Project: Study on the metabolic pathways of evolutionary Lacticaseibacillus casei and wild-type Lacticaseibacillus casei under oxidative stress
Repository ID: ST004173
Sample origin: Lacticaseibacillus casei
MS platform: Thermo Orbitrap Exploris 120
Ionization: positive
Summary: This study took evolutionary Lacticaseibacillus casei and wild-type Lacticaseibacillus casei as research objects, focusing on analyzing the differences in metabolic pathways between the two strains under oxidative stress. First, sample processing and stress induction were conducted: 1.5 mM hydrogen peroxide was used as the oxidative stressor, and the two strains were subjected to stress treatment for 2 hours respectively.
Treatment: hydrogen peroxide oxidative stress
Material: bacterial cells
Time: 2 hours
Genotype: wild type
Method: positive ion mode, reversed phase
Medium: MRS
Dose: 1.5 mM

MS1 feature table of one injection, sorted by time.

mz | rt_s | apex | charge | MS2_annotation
98.5121 | 133 | 1.5e7 | - |
89.5068 | 135 | 3.6e7 | - |
89.5068 | 139 | 3.6e7 | - |
89.5068 | 140 | 3.9e7 | - |
100.0757 | 141 | 1.5e7 | - |
100.0757 | 146 | 1.5e7 | - |
189.1234 | 148 | 4.3e7 | 1 | C8H17N2O3+
89.5068 | 150 | 3.0e7 | - |
260.1606 | 151 | 1.6e7 | 1 | C11H22N3O4+
100.0757 | 154 | 1.5e7 | - |
344.1818 | 155 | 2.3e7 | 1 | C15H26N3O6+
227.1027 | 155 | 2.1e7 | 1 |
89.5068 | 158 | 2.6e7 | - |
100.0758 | 158 | 1.6e7 | - | C5H10NO+
343.1978 | 161 | 3.7e7 | 1 | C15H27N4O5+
89.5068 | 161 | 2.6e7 | - |
89.5068 | 162 | 2.6e7 | - |
195.1229 | 163 | 2.9e7 | 1 |
240.1807 | 163 | 2.4e7 | 1 | C10H26NO5+
418.7227 | 167 | 6.6e7 | 2 |
411.2173 | 167 | 3.3e7 | 2 |
189.1235 | 168 | 1.0e8 | 1 | C8H17N2O3+
390.2120 | 170 | 6.1e7 | 2 |
242.1865 | 170 | 3.6e7 | 1 | C12H24N3O2+
348.6696 | 171 | 1.6e7 | 2 |
322.6721 | 171 | 2.0e7 | 2 |
483.7362 | 171 | 1.8e7 | 2 |
359.1929 | 171 | 5.9e7 | 1 | C15H27N4O6+
351.1829 | 171 | 6.3e7 | 2 |
229.1549 | 171 | 4.3e7 | 1 |
327.1904 | 172 | 2.4e7 | 2 |
332.1819 | 172 | 2.2e7 | 1 |
718.8245 | 173 | 9.9e7 | 2 |
247.1289 | 173 | 1.5e7 | 1 |
629.2897 | 173 | 2.0e7 | 1 |
276.1708 | 173 | 2.0e7 | 1 | C15H22N3O2+
589.7941 | 174 | 2.8e7 | 2 |
690.3137 | 174 | 2.0e7 | 2 |
446.7356 | 174 | 7.0e7 | 2 |
532.2681 | 174 | 2.4e7 | 2 |
471.2565 | 175 | 2.1e7 | 1 | C20H35N6O7+
586.2705 | 175 | 1.8e7 | 2 |
331.1978 | 175 | 4.8e7 | 1 | C14H27N4O5+
371.2291 | 175 | 1.6e7 | 1 | C17H31N4O5+
362.7088 | 175 | 7.9e7 | 2 |
263.6346 | 175 | 7.3e7 | 2 |
254.6294 | 175 | 4.6e7 | 2 |
279.1340 | 175 | 4.6e7 | 1 | tyrosyl-proline, C14H18N2O4 [M+H]+
292.6737 | 175 | 4.3e7 | 2 |
547.7653 | 175 | 3.3e7 | 2 |
446.2248 | 175 | 2.8e7 | - |
414.2350 | 176 | 1.0e8 | 1 |
666.8317 | 176 | 5.5e7 | 2 |
582.3253 | 176 | 2.2e7 | 1 | C26H44N7O8+
434.1960 | 176 | 1.5e7 | 2 |
345.6873 | 177 | 2.2e7 | 2 |
344.1819 | 177 | 4.9e7 | 1 |
405.6854 | 178 | 1.6e7 | 2 |
561.7625 | 178 | 3.1e7 | 2 |
246.1450 | 178 | 2.0e7 | 1 |
231.1705 | 179 | 7.8e7 | 1 |
340.1800 | 179 | 5.4e7 | 2 |
328.1926 | 179 | 1.9e7 | 2 |
581.8026 | 179 | 1.6e7 | 2 |
247.1290 | 179 | 2.6e7 | 1 | C10H19N2O5+
739.3588 | 180 | 1.6e7 | 3 |
553.2915 | 180 | 1.9e8 | 2 |
442.2663 | 180 | 3.3e7 | 1 | C20H36N5O6+
276.1556 | 180 | 1.6e7 | 1 | C11H22N3O5+
775.3670 | 180 | 1.5e7 | 2 |
430.2300 | 180 | 1.5e7 | 1 | C18H32N5O7+
243.1830 | 181 | 2.8e7 | 2 |
552.2306 | 181 | 2.1e7 | 1 |
675.2840 | 181 | 1.9e7 | 1 | C27H43N6O14+
384.5371 | 181 | 1.8e7 | 3 |
270.1926 | 181 | 3.1e7 | 1 |
317.6636 | 181 | 2.7e7 | 2 |
576.3022 | 181 | 2.0e7 | 2 |
302.1966 | 181 | 2.0e7 | 1 |
400.2195 | 181 | 2.7e7 | 2 |
471.2568 | 182 | 2.5e7 | 1 | C20H35N6O7+
392.2220 | 182 | 1.3e8 | 2 |
309.6662 | 182 | 1.2e8 | 2 |
488.2356 | 183 | 1.5e8 | 1 |
529.2624 | 183 | 2.4e7 | 1 | C22H37N6O9+
602.2788 | 183 | 1.7e7 | - |
427.2303 | 183 | 9.4e7 | 2 |
577.7853 | 183 | 4.0e7 | 2 |
444.2458 | 183 | 3.9e7 | 1 | C19H34N5O7+
229.1548 | 183 | 1.5e8 | 1 |
274.1763 | 184 | 4.5e7 | 1 | C12H24N3O4+
545.2938 | 184 | 1.9e7 | 1 | C23H41N6O9+
428.2507 | 184 | 3.0e7 | 1 |
376.1719 | 184 | 2.5e7 | 1 |
554.2942 | 184 | 1.7e7 | 1 |
318.1663 | 185 | 1.7e7 | 1 | C13H24N3O6+
414.2352 | 185 | 3.0e7 | 1 | C18H32N5O6+
393.1774 | 185 | 1.9e7 | 1 | C18H25N4O6+
367.1503 | 185 | 1.8e7 | 1 |
243.1831 | 185 | 8.1e7 | 2 |
764.3567 | 185 | 4.8e7 | 2 |
539.2656 | 186 | 1.9e7 | 3 |
531.2782 | 186 | 2.0e7 | 1 | C22H39N6O9+
357.2137 | 186 | 3.2e7 | 1 | C16H29N4O5+
231.1705 | 186 | 2.3e7 | 1 |
304.1507 | 186 | 1.8e7 | 1 | C12H22N3O6+
506.9090 | 186 | 1.6e7 | 3 |
102.0914 | 186 | 3.0e7 | 1 |
239.1491 | 187 | 5.1e7 | 1 | C10H23O6+
284.2071 | 187 | 3.6e7 | 1 |
430.2302 | 187 | 4.3e7 | 1 | C18H32N5O7+
497.2726 | 187 | 3.0e7 | 1 |
247.1291 | 187 | 2.2e7 | 1 | C10H19N2O5+
556.3098 | 187 | 4.4e7 | 1 | C24H42N7O8+
460.2409 | 188 | 2.3e7 | 1 | C19H34N5O8+
256.8506 | 188 | 2.6e7 | 3 |
221.1700 | 188 | 2.4e7 | 2 |
260.1608 | 188 | 1.7e7 | 1 | C11H22N3O4+
223.1079 | 188 | 5.4e7 | 1 | Glycyl-L-phenylalanine, C11H14N2O3 [M+H]+
286.1764 | 189 | 5.6e7 | 1 |
229.1185 | 189 | 2.1e7 | 1 | C10H17N2O4+
205.0972 | 189 | 9.8e8 | 1 |
188.0707 | 189 | 7.9e8 | 1 |
146.0602 | 189 | 2.1e7 | 1 |
378.1824 | 190 | 1.5e7 | 2 |
382.6863 | 190 | 6.6e7 | 2 |
575.2809 | 190 | 3.0e7 | 2 |
843.3927 | 190 | 1.8e7 | 2 |
584.3044 | 190 | 1.6e7 | 1 |
200.0473 | 190 | 1.4e9 | 1 |
154.0419 | 190 | 7.3e7 | 1 | C8H9ClN+
256.8505 | 191 | 4.3e7 | 3 |
411.2605 | 191 | 3.9e7 | 1 |
522.2200 | 191 | 6.0e7 | 1 | C23H32N5O9+
655.3420 | 191 | 1.8e7 | 1 |
527.2829 | 192 | 2.9e7 | 1 | C23H39N6O8+
491.2175 | 192 | 6.9e7 | 1 | C20H35N4O8S+
508.2519 | 192 | 3.0e7 | 1 |
441.7379 | 192 | 2.6e7 | 2 |
544.7726 | 193 | 7.3e7 | 2 |
542.7914 | 193 | 2.6e7 | 2 |
535.2515 | 193 | 2.6e7 | 1 | C24H35N6O8+
581.8150 | 194 | 5.4e7 | 2 |
504.2622 | 195 | 4.2e7 | 2 |
464.2144 | 195 | 2.9e7 | 1 | C21H30N5O7+
511.2881 | 195 | 1.6e7 | 1 | C23H39N6O7+
357.2135 | 195 | 1.6e7 | 1 |
300.2019 | 195 | 4.3e7 | 1 | C12H26O7 [M+NH4]+
283.1753 | 195 | 4.2e7 | 1 | C12H27O7+
328.2333 | 195 | 4.1e7 | 1 |
477.2382 | 195 | 1.7e7 | 1 | C20H37N4O7S+
560.2933 | 196 | 2.9e7 | 1 | C24H42N5O10+
652.3000 | 196 | 2.0e7 | 2 |
337.6792 | 196 | 6.4e7 | 2 |
829.7429 | 196 | 3.4e7 | 3 |
644.3261 | 196 | 2.1e7 | 1 | C27H46N7O11+
606.2623 | 196 | 1.8e7 | 1 | C24H40N5O13+
674.3519 | 197 | 4.1e7 | 1 |
578.2860 | 197 | 3.3e7 | 1 |
601.2966 | 197 | 2.7e7 | 1 |
640.2946 | 197 | 2.7e7 | 2 |
263.1391 | 197 | 4.9e7 | 1 |
705.3210 | 197 | 2.9e7 | 1 | C31H45N8O11+
583.3040 | 197 | 3.4e7 | 3 |
582.3259 | 197 | 1.7e7 | 1 |
328.2233 | 198 | 2.3e7 | 1 |
612.3361 | 198 | 2.2e7 | 1 | C27H46N7O9+
455.2140 | 199 | 2.6e7 | 1 | C20H31N4O8+
442.2665 | 199 | 1.6e7 | 1 |
601.7927 | 199 | 1.9e7 | 2 |
288.1920 | 199 | 9.6e7 | 1 |
585.2886 | 200 | 1.7e7 | 1 |
261.1235 | 200 | 5.9e7 | 1 |
683.3734 | 200 | 3.0e7 | 1 |
197.1285 | 200 | 2.7e7 | 1 |
344.2280 | 201 | 9.4e7 | 1 | C14H34NO8+
372.2594 | 201 | 4.3e7 | 1 | C16H38NO8+
327.2015 | 201 | 4.1e7 | 1 |
262.1187 | 201 | 1.7e7 | 1 |
781.9189 | 201 | 1.5e7 | 2 |
604.2983 | 201 | 4.1e7 | 1 |
585.3246 | 201 | 3.1e7 | - | C26H45N6O9+
205.0972 | 201 | 2.4e7 | 1 | C11H13N2O2+
717.8894 | 201 | 2.1e7 | 2 |
746.3553 | 201 | 1.6e7 | 1 | C35H52N7O9S+
332.2182 | 202 | 1.8e7 | 1 |
742.4109 | 202 | 2.1e7 | 1 |
371.7085 | 202 | 2.1e7 | 2 |
227.1755 | 202 | 1.6e7 | 1 | C12H23N2O2+
555.3143 | 202 | 2.0e7 | 1 | C25H43N6O8+
612.3357 | 202 | 1.6e7 | 1 | C27H46N7O9+
724.3811 | 203 | 1.8e7 | 2 |
428.2492 | 203 | 2.8e7 | 1 | C18H38NO10+
456.2808 | 203 | 1.7e7 | 1 |
130.1591 | 204 | 6.1e7 | 1 |
458.2613 | 204 | 3.4e7 | 1 | C20H36N5O7+
316.2121 | 204 | 2.7e7 | 1 | C16H30NO5+
197.1285 | 204 | 8.2e7 | 1 |
300.1990 | 204 | 2.6e7 | 2 |
302.2076 | 204 | 1.8e7 | 1 | C14H28N3O4+
385.2448 | 205 | 1.6e8 | 1 | C18H33N4O5+
596.3407 | 205 | 3.5e7 | 1 |
388.2543 | 205 | 1.6e8 | 1 | C16H34O9 [M+NH4]+
371.2278 | 205 | 5.3e7 | 1 | C16H34O9 [M+H]+
416.2856 | 205 | 5.0e7 | 1 |
715.8317 | 205 | 2.1e7 | 2 |
781.8946 | 206 | 1.6e7 | 2 |
614.3514 | 206 | 6.7e7 | 1 |
846.4218 | 206 | 2.0e7 | 2 |
888.9318 | 206 | 1.6e7 | 2 |
703.3763 | 206 | 1.6e7 | 2 |
227.1390 | 207 | 2.3e8 | 1 | C11H19N2O3+
472.2755 | 207 | 9.5e7 | 1 | C20H42NO11+
500.3069 | 207 | 3.9e7 | 1 |
455.2490 | 207 | 3.4e7 | 1 | C20H39O11+
477.2309 | 207 | 1.8e7 | 1 | C21H34N4NaO7+
326.7051 | 208 | 1.8e8 | 2 |
652.4033 | 208 | 9.5e7 | 1 |
695.3784 | 208 | 1.9e7 | 2 |
399.2603 | 208 | 1.8e7 | 1 | C19H35N4O5+
608.7779 | 209 | 2.6e7 | 2 |
432.2803 | 209 | 2.7e8 | 1 |
415.2539 | 209 | 8.8e7 | 1 | C18H38O10 [M+H]+
460.3118 | 209 | 7.4e7 | 1 |
437.2358 | 209 | 2.2e7 | 1 |
539.3190 | 209 | 6.8e7 | 1 | C25H43N6O7+
610.3562 | 209 | 2.0e7 | 1 |
576.3504 | 210 | 5.4e7 | 1 | C28H46N7O6+
243.1339 | 210 | 3.5e7 | 1 | C11H19N2O4+
261.1234 | 210 | 2.9e7 | 1 |
288.6788 | 210 | 6.9e7 | 2 |
600.7804 | 210 | 4.3e7 | 2 |
516.3017 | 211 | 1.7e8 | 1 | C22H46NO12+
499.2751 | 211 | 6.0e7 | 1 | C22H43O12+
544.3331 | 211 | 4.6e7 | 1 |
521.2570 | 211 | 2.7e7 | 1 |
342.7000 | 211 | 3.2e7 | 2 |
684.3931 | 211 | 2.9e7 | 1 | C31H54N7O10+
764.4306 | 212 | 1.5e7 | 1 | C35H58N9O10+
459.2800 | 212 | 1.2e8 | 1 | C20H42O11 [M+H]+
504.3380 | 212 | 8.7e7 | 1 |
481.2620 | 212 | 2.6e7 | 1 |
476.3065 | 212 | 3.5e8 | 1 |
332.2181 | 212 | 1.6e7 | 1 |
378.2004 | 213 | 2.4e7 | 2 |
514.2873 | 213 | 2.2e7 | 1 | C23H40N5O8+
755.3941 | 213 | 1.9e7 | 1 | C33H55N8O12+
560.3277 | 213 | 2.5e8 | 1 | C24H50NO13+
543.3012 | 213 | 9.9e7 | 1 | C24H47O13+
588.3591 | 213 | 4.6e7 | 1 |
402.2698 | 213 | 3.2e7 | 1 | C17H40NO9+
565.2832 | 213 | 3.0e7 | 1 |
243.1339 | 214 | 9.9e7 | 1 | C11H19N2O4+
316.2231 | 214 | 2.0e7 | 1 | C15H30N3O4+
302.2075 | 214 | 2.8e7 | 1 | C14H28N3O4+
427.2915 | 214 | 3.6e7 | 1 | C21H39N4O5+
520.3327 | 214 | 4.5e8 | 1 | C22H50NO12+
503.3063 | 214 | 1.7e8 | 1 | undecaethylene glycol, C22H46O12 [M+H]+
548.3641 | 214 | 9.0e7 | 1 | C24H54NO12+
525.2883 | 214 | 3.5e7 | 1 |
334.6843 | 215 | 4.8e7 | 2 |
668.3617 | 215 | 3.2e7 | 1 | C30H50N7O10+
261.1233 | 215 | 1.5e8 | 1 | C14H17N2O3+
343.7029 | 215 | 2.1e7 | 2 |
604.3539 | 216 | 2.8e8 | 1 | C26H54NO14+
587.3274 | 216 | 1.2e8 | 1 | C26H51O14+
632.3855 | 216 | 3.7e7 | 1 | C28H58NO14+
609.3095 | 216 | 3.0e7 | 1 |
446.2959 | 216 | 4.9e7 | 1 | C19H44NO10+
279.1702 | 216 | 2.9e7 | 1 |
136.0757 | 216 | 2.8e7 | 1 | C8H10NO+
419.7265 | 216 | 2.1e7 | 2 |
429.2695 | 216 | 1.8e7 | 1 |
491.2865 | 217 | 5.0e7 | 1 |
540.3084 | 217 | 3.9e7 | 2 |
564.3588 | 217 | 5.0e8 | 1 | C24H54NO13+
547.3324 | 217 | 2.0e8 | 1 |
592.3903 | 217 | 8.1e7 | 1 |
569.3143 | 217 | 3.7e7 | 1 |
369.7052 | 217 | 2.2e7 | 2 |
211.1440 | 217 | 2.5e7 | 1 |
648.3803 | 218 | 2.6e8 | 1 | C28H58NO15+
631.3537 | 218 | 1.3e8 | 1 |
676.4117 | 218 | 3.1e7 | 1 | C30H62NO15+
653.3359 | 218 | 2.4e7 | 1 |
316.1804 | 218 | 1.9e7 | 2 |
608.3852 | 219 | 4.3e8 | 1 | C26H58NO14+
591.3587 | 219 | 1.9e8 | 1 | HO-PEG13-OH, C26H54O14 [M+H]+
636.4168 | 219 | 6.0e7 | 1 | C28H62NO14+
490.3223 | 219 | 5.4e7 | 1 | C21H48NO11+
613.3408 | 219 | 3.3e7 | 1 |
473.2958 | 219 | 2.4e7 | 1 |
296.1830 | 219 | 1.7e7 | 2 |
553.3346 | 219 | 1.6e7 | - |
675.3800 | 219 | 9.9e7 | 1 | C30H59O16+
692.4065 | 220 | 2.2e8 | 1 | C30H62NO16+
338.1935 | 220 | 1.2e8 | 2 |
346.7068 | 220 | 3.7e7 | 2 |
720.4384 | 220 | 2.2e7 | 1 |
277.1183 | 220 | 2.1e7 | 1 |
574.3436 | 220 | 1.9e7 | 1 |
697.3621 | 220 | 1.8e7 | 1 |
457.2645 | 220 | 1.5e7 | 2 |
479.2775 | 221 | 3.0e7 | 2 |
652.4115 | 221 | 3.6e8 | 1 | C28H62NO15+
635.3851 | 221 | 1.2e8 | 1 |
318.1960 | 221 | 1.1e8 | 2 |
680.4431 | 221 | 4.5e7 | 1 |
326.7094 | 221 | 3.7e7 | 2 |
496.2766 | 221 | 2.3e7 | 1 | C23H38N5O7+
534.3485 | 221 | 6.7e7 | 1 | C23H52NO12+
517.3219 | 221 | 3.0e7 | - | C23H49O12+
657.3669 | 221 | 2.5e7 | 1 |
360.2065 | 221 | 2.0e8 | 2 |
736.4327 | 221 | 1.7e8 | 1 |
211.1440 | 221 | 1.4e8 | 1 |
368.7198 | 221 | 7.6e7 | 2 |
719.4063 | 221 | 6.3e7 | 1 |
377.2333 | 221 | 4.4e7 | 2 |
764.4654 | 221 | 1.6e7 | 1 |
618.3697 | 222 | 2.5e7 | 1 |
509.8038 | 222 | 1.8e7 | 2 |
501.2905 | 222 | 5.2e7 | 2 |
601.3431 | 222 | 1.6e7 | 1 |
345.2208 | 222 | 3.1e7 | 2 |
696.4377 | 223 | 2.3e8 | 1 |
340.2091 | 223 | 1.9e8 | 2 |
348.7224 | 223 | 9.8e7 | 2 |
679.4112 | 223 | 7.0e7 | 1 |
724.4696 | 223 | 3.0e7 | 1 |
701.3934 | 223 | 1.7e7 | 1 |
382.2196 | 223 | 2.1e8 | 2 |
357.2357 | 223 | 4.2e7 | 2 |
390.7330 | 223 | 1.0e8 | 2 |
780.4589 | 223 | 1.0e8 | 1 |
399.2462 | 223 | 7.0e7 | 2 |
578.3747 | 223 | 6.1e7 | 1 | C25H56NO13+
763.4325 | 223 | 3.5e7 | 1 |
540.3303 | 223 | 2.1e7 | 2 |
523.3037 | 223 | 7.5e7 | 2 |
531.8169 | 223 | 2.7e7 | 2 |
561.3484 | 223 | 2.4e7 | - | C25H53O13+
662.3960 | 223 | 2.1e7 | 1 |
558.3286 | 224 | 3.9e7 | 1 |
379.7078 | 224 | 9.1e7 | 2 |
758.4085 | 224 | 4.4e7 | 1 |
768.4963 | 224 | 1.6e7 | 1 |
362.2222 | 224 | 1.9e8 | 2 |
545.3168 | 224 | 1.2e8 | 2 |
370.7355 | 224 | 1.1e8 | 2 |
740.4641 | 224 | 1.1e8 | 1 |
379.2488 | 224 | 8.7e7 | 2 |
421.2592 | 224 | 7.4e7 | 2 |
553.8301 | 224 | 4.8e7 | 2 |
562.3438 | 224 | 3.3e7 | 2 |
723.4376 | 224 | 3.1e7 | 1 | C32H66O17 [M+H]+
393.2644 | 224 | 2.2e7 | 2 |
404.2327 | 224 | 1.9e8 | 2 |
412.7460 | 224 | 1.0e8 | 2 |
824.4851 | 224 | 5.9e7 | 1 |
807.4584 | 224 | 1.9e7 | 1 |
435.2754 | 224 | 1.7e7 | 2 |
567.3298 | 225 | 1.5e8 | 2 |
575.8431 | 225 | 5.8e7 | 2 |
622.4010 | 225 | 4.9e7 | 1 | C27H60NO14+
584.3565 | 225 | 4.4e7 | 2 |
605.3748 | 225 | 2.1e7 | - |
245.1284 | 225 | 3.0e7 | 1 |
636.3398 | 225 | 2.4e7 | 1 |
706.4221 | 225 | 1.8e7 | 1 |
384.2354 | 226 | 1.3e8 | 2 |
392.7487 | 226 | 9.2e7 | 2 |
784.4903 | 226 | 7.0e7 | 1 |
401.2619 | 226 | 6.3e7 | 2 |
415.2777 | 226 | 1.8e7 | 2 |
767.4641 | 226 | 1.8e7 | 1 |
457.2888 | 226 | 1.6e7 | 2 |
426.2458 | 226 | 1.4e8 | 2 |
434.7592 | 226 | 8.3e7 | 2 |
443.2724 | 226 | 5.9e7 | 2 |
868.5115 | 226 | 3.5e7 | 1 |
589.3430 | 226 | 2.0e8 | 2 |
597.8563 | 226 | 8.4e7 | 2 |
606.3699 | 226 | 6.8e7 | 2 |
508.2986 | 226 | 1.7e7 | 2 |
211.1441 | 226 | 2.2e8 | 1 |
550.7925 | 226 | 3.2e7 | 2 |
530.3127 | 226 | 1.8e7 | 2 |
666.4274 | 227 | 3.7e7 | 1 |
611.3562 | 227 | 2.1e8 | 2 |
619.8696 | 227 | 9.4e7 | 2 |
406.2485 | 227 | 9.4e7 | 2 |
628.3829 | 227 | 7.3e7 | 2 |
456.7724 | 227 | 6.7e7 | 2 |
414.7618 | 227 | 6.5e7 | 2 |
423.2751 | 227 | 6.0e7 | 2 |
465.2856 | 227 | 4.6e7 | 2 |
828.5166 | 227 | 3.2e7 | 1 |
437.2910 | 227 | 1.7e7 | 2 |
367.2144 | 227 | 1.7e7 | 2 |
